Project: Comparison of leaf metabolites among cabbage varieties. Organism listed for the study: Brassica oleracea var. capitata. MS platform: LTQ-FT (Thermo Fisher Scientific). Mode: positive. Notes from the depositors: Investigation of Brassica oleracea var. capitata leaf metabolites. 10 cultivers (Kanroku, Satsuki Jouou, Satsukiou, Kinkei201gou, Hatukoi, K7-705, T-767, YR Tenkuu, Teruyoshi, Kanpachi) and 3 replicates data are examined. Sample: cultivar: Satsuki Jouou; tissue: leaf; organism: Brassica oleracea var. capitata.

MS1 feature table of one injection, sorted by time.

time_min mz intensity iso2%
37.14 1101.765 8.8e3 -
37.14 810.955 8.2e3 -
37.14 611.261 7.4e3 -
37.17 612.208 1.8e4 -
37.17 338.341 1.0e4 -
37.20 625.275 2.5e4 -
37.20 315.092 1.4e4 -
37.20 811.440 6.5e3 -
37.24 835.517 1.1e4 -
37.24 376.020 1.1e4 -
37.27 810.453 1.1e4 -
37.27 707.433 8.9e3 -
37.27 552.354 6.9e3 -
37.30 811.904 9.5e3 -
37.30 609.235 8.7e3 -
37.30 707.448 8.7e3 -
37.33 380.037 1.8e4 -
37.33 315.093 1.4e4 -
37.33 579.270 1.3e4 -
37.33 267.236 1.0e4 -
37.36 551.853 2.6e4 -
37.36 726.378 1.2e4 -
37.36 469.347 1.1e4 -
37.36 327.271 9.7e3 -
37.36 343.266 9.0e3 -
37.39 595.287 2.0e4 -
37.39 554.175 1.2e4 -
37.39 812.418 1.1e4 -
37.39 142.097 9.6e3 -
37.39 540.957 7.1e3 -
37.42 540.593 1.3e4 -
37.42 852.559 1.2e4 -
37.42 546.279 1.1e4 -
37.42 834.408 9.0e3 -
37.48 449.266 2.5e4 -
37.48 198.185 1.1e4 -
37.51 1118.763 1.4e4 -
37.51 1102.620 1.3e4 -
37.51 377.046 1.2e4 -
37.51 235.185 8.3e3 -
37.54 727.329 8.8e3 -
37.58 266.232 4.8e4 -
37.58 608.267 1.2e4 -
37.58 480.157 8.3e3 -
37.61 540.938 9.0e3 -
37.61 561.818 8.2e3 -
37.64 466.292 1.0e4 -
37.64 1119.766 9.4e3 -
37.67 308.000 2.3e4 -
37.67 1125.604 8.4e3 -
37.67 707.480 6.9e3 -
37.70 338.341 1.6e4 -
37.70 1104.705 1.2e4 -
37.70 717.470 7.1e3 -
37.74 1146.753 1.1e4 -
37.74 811.875 8.5e3 -
37.74 249.201 5.3e3 -
37.77 249.206 2.6e4 -
37.77 834.521 1.5e4 -
37.77 540.603 1.3e4 -
37.77 223.616 1.1e4 -
37.77 198.185 8.2e3 -
37.80 266.232 5.0e4 -
37.83 308.000 2.3e4 -
37.83 1118.653 1.6e4 -
37.83 609.236 8.5e3 -
37.87 709.446 6.0e3 -
37.90 249.206 2.0e4 -
37.90 254.089 1.3e4 -
37.90 1123.750 8.6e3 -
37.93 381.035 3.4e4 -
37.93 224.185 1.6e4 -
37.96 684.468 1.0e4 -
37.99 540.603 1.2e4 -
37.99 609.315 5.7e3 -
38.03 382.029 2.7e4 -
38.03 818.914 2.1e4 -
38.03 850.544 1.5e4 -
38.03 343.266 1.2e4 -
38.03 811.439 8.8e3 -
38.03 1124.754 7.7e3 -
38.03 810.332 7.2e3 -
38.06 599.409 2.1e4 -
38.06 379.044 1.1e4 -
38.09 607.264 3.4e4 -
38.09 324.207 1.2e4 -
38.09 378.018 9.7e3 -
38.12 697.480 1.0e4 -
38.12 376.021 9.0e3 -
38.16 679.389 4.3e4 -
38.16 696.416 3.9e4 -
38.16 223.617 1.3e4 -
38.16 315.093 1.3e4 -
38.16 843.453 1.0e4 -
38.16 1120.653 9.1e3 -
38.19 249.206 2.2e4 -
38.19 595.471 1.0e4 -
38.19 469.348 8.7e3 -
38.22 540.604 1.5e4 -
38.22 541.615 1.3e4 -
